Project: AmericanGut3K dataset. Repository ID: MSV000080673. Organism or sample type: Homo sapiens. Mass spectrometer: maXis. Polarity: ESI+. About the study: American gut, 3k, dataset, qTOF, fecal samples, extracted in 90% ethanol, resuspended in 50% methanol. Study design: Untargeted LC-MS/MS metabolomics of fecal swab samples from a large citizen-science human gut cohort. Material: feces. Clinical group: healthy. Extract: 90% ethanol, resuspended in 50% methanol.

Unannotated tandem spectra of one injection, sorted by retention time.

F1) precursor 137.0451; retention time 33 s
strong (>30%): 137.0458
medium (5-30%): 96.0421 118.0093 119.0454
weak (<5%): 110.9986 124.0145

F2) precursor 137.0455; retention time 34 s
strong (>30%): 137.0477
medium (5-30%): 104.0288 109.0657 127.0039

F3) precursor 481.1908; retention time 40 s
strong (>30%): 481.1861
medium (5-30%): 81.0348 120.0838 127.0748 144.0834 150.0592 177.0594 197.2450 215.0837 239.9922 248.0159 248.0552 260.0906 283.1383 290.0560 303.1289 307.0554 309.9207 331.0053 331.0605 342.9756 350.1350 380.8547 436.1253 442.8072 448.1009 453.1242 456.0754 459.2809 464.1684 465.1589
weak (<5%): 210.0612 226.1544 273.0440 402.2148 414.0704

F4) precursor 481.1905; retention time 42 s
strong (>30%): 481.1891
medium (5-30%): 83.0491 120.0770 140.0684 171.0771 217.0750 217.0920 222.0262 267.1119 276.0807 277.0194 299.0236 321.0247 324.8191 343.0769 361.0844 369.8893 375.1670 426.8008 449.5396 478.1541
weak (<5%): 168.1536 223.0357 245.0598 289.9687 293.1292 305.0798 339.9811 394.1566 397.0032 412.0849 423.1712 440.8367 463.1660 463.8076

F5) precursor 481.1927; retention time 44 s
strong (>30%): 481.1909
medium (5-30%): 102.0542 166.0865 175.1066 185.0539 188.0259 201.0947 202.0796 237.0560 237.0914 241.0974 257.0003 287.0583 289.0299 316.9961 326.1335 332.1430 362.1717 418.1115 424.0114 425.9562 440.0959 446.2137 474.9131 479.1805
weak (<5%): 226.1386 256.9713 330.1083 463.1797

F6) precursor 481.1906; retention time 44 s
strong (>30%): 481.1931
medium (5-30%): 98.0541 127.0154 140.0617 166.0902 170.0594 182.0920 200.9900 217.0824 252.1104 285.0159 294.9656 298.1321 301.0112 319.0241 320.1065 367.1703 408.8803 409.8366 422.1800 433.0584 438.1881 463.1687 465.0817 465.3924 467.1317
weak (<5%): 120.0776 194.0224 316.1197 359.2138 375.1221 455.8706 463.1125

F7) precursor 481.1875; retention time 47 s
strong (>30%): 481.1930
medium (5-30%): 127.0433 129.1006 170.9656 175.1328 180.9794 184.0734 192.0039 217.9942 225.0489 227.1022 228.0919 233.9384 251.0507 272.0896 275.1736 293.0081 302.0391 304.9523 309.0373 319.0719 320.1443 322.9831 327.9949 330.1071 335.1068 345.1353 348.1725 357.1135 373.1596 382.0287 452.0378 457.0005 462.1040 478.2021
weak (<5%): 464.1828

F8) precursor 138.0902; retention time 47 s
strong (>30%): 138.0906
medium (5-30%): 95.0723 114.9705 115.9697 124.0141 130.0956 132.0392 135.0478

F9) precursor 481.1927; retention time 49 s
strong (>30%): 481.1888
medium (5-30%): 84.0769 136.0625 138.0542 146.0600 155.0352 159.0811 163.1330 168.0667 178.0143 179.0795 204.0749 209.0703 216.0982 219.0662 222.0782 236.1037 237.9390 251.0607 265.0710 278.3118 280.9886 281.0773 283.0053 287.1119 290.3470 306.8961 375.1621 379.1178 390.1742 394.1349 408.0192 460.1507 463.1668 478.1124 478.1580

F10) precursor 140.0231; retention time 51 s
strong (>30%): 140.0232
medium (5-30%): 80.9477 98.0109 102.0226 107.0148 126.9643 128.9852 132.9765 133.0167
weak (<5%): 120.0231

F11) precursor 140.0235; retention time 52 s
strong (>30%): 140.0228
medium (5-30%): 94.0650 96.0524 97.9570 106.0265 107.0166 111.0226 111.0919 116.9642 120.0254 123.0811 126.9639 135.0258
weak (<5%): 98.9559 134.9747

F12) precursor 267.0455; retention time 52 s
strong (>30%): 209.0411 267.0448
medium (5-30%): 131.0179 150.0660 165.0121 216.9926 227.1295 230.1412 244.0361 248.0370 258.1460
weak (<5%): 98.0594 119.0064 120.0813 133.0177 143.0671 157.0083 158.9665 160.0377 168.8813 189.0345 207.0301 236.0723 250.8797 265.1737

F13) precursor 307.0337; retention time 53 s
strong (>30%): 279.0404
medium (5-30%): 133.0158 191.0594 209.0702 253.0667 261.0303 280.0392
weak (<5%): 235.0485

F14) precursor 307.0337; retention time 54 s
strong (>30%): 279.0385
medium (5-30%): 115.0080 151.0286 191.0602 209.0682 235.0533 239.0446 253.0661 261.0261 280.0445
weak (<5%): 133.0154 169.0324 267.8438

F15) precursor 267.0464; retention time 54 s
strong (>30%): 267.0442
medium (5-30%): 160.0842 179.8506 209.0376 210.0449 247.0412 263.0743
weak (<5%): 85.0293 90.0166 101.0616 133.0179 136.0640 136.0711 137.0176 151.0841 163.0243 163.9931 169.0386 195.1236 203.9101 204.1365 207.8862 208.9714 213.0674 214.9077 221.0683 222.9000 249.0392 249.1472

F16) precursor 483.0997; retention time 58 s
strong (>30%): 279.0359 481.1860 483.1033
medium (5-30%): 144.1207 160.9790 191.0587 209.0710 217.0101 217.1128 223.0227 235.0499 235.2112 237.1706 239.0444 243.1355 253.0697 260.1964 261.0250 261.1380 267.0430 280.0371 307.0267 338.9838 347.0488 354.7296 379.8781 381.9861 410.0195 422.1121 427.3661 436.0245 478.7877 480.1746
weak (<5%): 286.1801 355.6637 371.1420

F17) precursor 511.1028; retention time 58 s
strong (>30%): 245.0620
medium (5-30%): 133.0093 193.0390 194.0470 201.1237 216.0668 221.0838 244.9326 247.0638 277.0014 286.1802 288.0482 289.0252 290.1629 296.9923 311.1246 371.1633 393.0392 425.9402 429.8257 430.9775 439.0823 463.3556 478.7060 511.0969
weak (<5%): 246.0665 287.9624 296.0593 337.1049 430.3938 447.0182

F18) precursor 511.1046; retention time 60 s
strong (>30%): 245.0633
medium (5-30%): 121.1009 136.0653 159.0790 171.0750 233.0106 235.0489 246.0671 260.9791 267.0457 280.0042 286.1675 288.0065 289.0252 293.1073 400.0200 403.0262 434.0437 435.1986 442.2556 465.9320 481.2785 509.0978 511.1067
weak (<5%): 232.0695 297.0624 301.0488 305.0178 393.0833 416.0302 423.2345 427.9292 473.9027 481.1009 484.2694

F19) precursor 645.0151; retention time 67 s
strong (>30%): 156.0204 185.0782 204.9745 213.0905 261.2177 273.9433 305.1025 319.3431 328.9961 351.0879 372.1628 379.0616 402.8912 417.1558 432.3331 433.7765 453.4298 461.2816 491.0540 493.4574 496.0597 496.9857 497.2336 516.7505 519.1089 536.0605 561.8866 563.3250 584.9083 606.0399 643.2471 645.0105

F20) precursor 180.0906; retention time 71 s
strong (>30%): 180.0882
medium (5-30%): 86.0935 103.0403 120.0525 131.9651 133.0928 138.0647 141.9710 150.0779 153.0618 154.0993 157.9743 160.9627 171.0118 178.0423 178.1045

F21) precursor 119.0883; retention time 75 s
strong (>30%): 78.9884 102.8969

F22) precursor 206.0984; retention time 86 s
strong (>30%): 146.0589 188.0697
medium (5-30%): 117.0585 118.0669 118.0844 132.0877 133.1026 135.1192 142.0668 143.0769 144.0835 159.0969 160.9196 161.0460 170.0603 178.9600 189.0801

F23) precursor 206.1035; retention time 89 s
strong (>30%): 146.0585 188.0714
medium (5-30%): 117.0696 118.0660 132.0775 143.0762 147.0600 147.0831 149.0231 159.0896 170.0623 189.0780
weak (<5%): 121.0642 144.9966 170.0308

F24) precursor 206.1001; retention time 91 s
strong (>30%): 146.0608 188.0700
medium (5-30%): 118.0634 132.0818 144.0828 147.0676 149.1326 159.0899 170.0594 189.0756

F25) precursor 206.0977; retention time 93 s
strong (>30%): 188.0705
medium (5-30%): 118.0664 144.0823 146.0601 147.0625 159.0911 170.0623 189.0749

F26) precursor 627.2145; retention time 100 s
strong (>30%): 624.0356
medium (5-30%): 102.0496 207.9535 212.9111 214.0732 230.9198 239.9450 246.9228 248.9173 249.0566 265.9492 266.9327 287.9510 288.9492 290.2080 298.0745 299.0568 300.9980 303.0606 309.0757 339.9052 356.1262 426.9766 427.4557 457.9805 460.1449 477.9846 500.9796 523.3909 540.0069 541.9897 560.0234 565.0812 573.6183 623.0375 625.0201

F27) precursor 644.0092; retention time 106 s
strong (>30%): 644.0097
medium (5-30%): 104.0531 149.1335 215.0419 220.0851 227.1042 309.0928 322.9868 353.9975 376.8333 398.1549 402.2100 409.8190 438.0871 492.5840 506.2778 542.9470 549.0129 561.1550 602.0284 611.0407 622.0175 623.9689 630.2514 640.9986
weak (<5%): 353.0719 397.1650 520.9849

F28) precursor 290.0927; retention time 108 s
strong (>30%): 290.0909
medium (5-30%): 121.0608 126.0557 130.0753 131.0543 131.0885 136.0634 143.1048 143.1203 144.1238 175.1233 183.0872 190.0922 191.0785 193.1169 196.0602 200.1378 210.9225 213.0825 215.0773 227.2035 231.0836 237.0637 238.9632 249.0289 257.0287 262.1478 264.9985 288.1030 288.1515 288.2054

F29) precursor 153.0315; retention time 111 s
strong (>30%): 120.0254 133.0337 142.0374 153.0314
medium (5-30%): 82.0144 95.0249 103.0382 115.0040 116.0105 116.0241 124.0307 129.0319 131.0269 132.9774 135.0995 145.0175 150.9961

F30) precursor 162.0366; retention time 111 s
strong (>30%): 162.0371
medium (5-30%): 102.9715 130.9775 132.9824 133.0311 139.9815 141.0184 142.0376 144.0623 148.0567 153.0304 154.0331

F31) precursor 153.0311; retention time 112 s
strong (>30%): 133.0341 153.0307
medium (5-30%): 74.9751 84.0162 98.0089 107.0112 110.0590 113.0349 120.0256 124.0269 130.0090 139.0337 142.0381 142.9757
weak (<5%): 89.0568 114.9668 132.9770 150.9923 151.0280

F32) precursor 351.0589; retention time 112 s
strong (>30%): 305.0544
medium (5-30%): 159.0336 177.0427 195.0540 221.0695 265.0592 279.0710 323.0612
weak (<5%): 253.0988

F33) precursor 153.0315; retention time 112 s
strong (>30%): 133.0349 153.0330
medium (5-30%): 75.9988 86.9759 107.0180 111.0221 113.0459 115.0035 120.0233 120.1559 132.9814 139.0351 142.0397 143.0336 145.0193
weak (<5%): 95.0500 102.0163 116.9861 120.1326 126.0574 129.0320 129.9811 130.0166 144.0620 151.0306 151.0451

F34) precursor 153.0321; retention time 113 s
strong (>30%): 133.0326 153.0297
medium (5-30%): 84.0790 98.0139 119.0247 120.0099 120.0263 128.9878 131.0327 134.0348 139.0294 142.0390 151.0565
weak (<5%): 111.0259 114.9677

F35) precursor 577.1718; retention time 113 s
strong (>30%): 289.0875 311.0699
medium (5-30%): 253.0667 312.0754 331.1208
weak (<5%): 305.0619 575.2837

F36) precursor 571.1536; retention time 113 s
strong (>30%): 305.0555
medium (5-30%): 126.0823 139.0338 161.0793 173.0964 177.0438 193.0917 195.0523 203.0612 209.1007 221.0714 229.1576 235.0865 236.0900 248.1549 265.0564 286.9576 289.0913 304.2017 306.0605 311.0641 323.0503 327.0408 329.1810 330.0760 341.0217 351.1207 358.9708 361.1763 410.0322 428.1003 440.1577 440.6560 461.0705 555.2939 556.5599

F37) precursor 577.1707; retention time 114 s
strong (>30%): 311.0718
medium (5-30%): 253.0638 289.0901 312.0782
weak (<5%): 152.0539

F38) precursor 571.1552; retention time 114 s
strong (>30%): 305.0540
medium (5-30%): 177.0435 177.0670 270.0994 307.0606 323.0636 327.0335 361.9524 438.7369 440.1497 455.3572 571.1546
weak (<5%): 172.0708 195.0568 217.0908 261.0704 307.1589 316.8987 346.1480 440.6583 441.1612 501.0371 525.1660

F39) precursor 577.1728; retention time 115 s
strong (>30%): 311.0713
medium (5-30%): 253.0665 289.0909 312.0831
weak (<5%): 116.8517 254.0666 268.0916 319.1690 364.9603 440.6627

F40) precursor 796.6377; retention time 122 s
strong (>30%): 138.0562 168.0641 170.0810 188.0936 218.0669 403.1345 608.2320
medium (5-30%): 96.0429 126.0553 128.0679 133.9874 136.0398 139.0559 162.0750 183.0479 189.0891 204.0870 287.1196 313.1221 343.1219 365.0013 372.2210 385.1249 399.9125 421.1475 493.0917 512.7029 566.2332 587.2298 587.7240 588.2368 666.7866 728.2806 735.2833 737.3397 796.6428
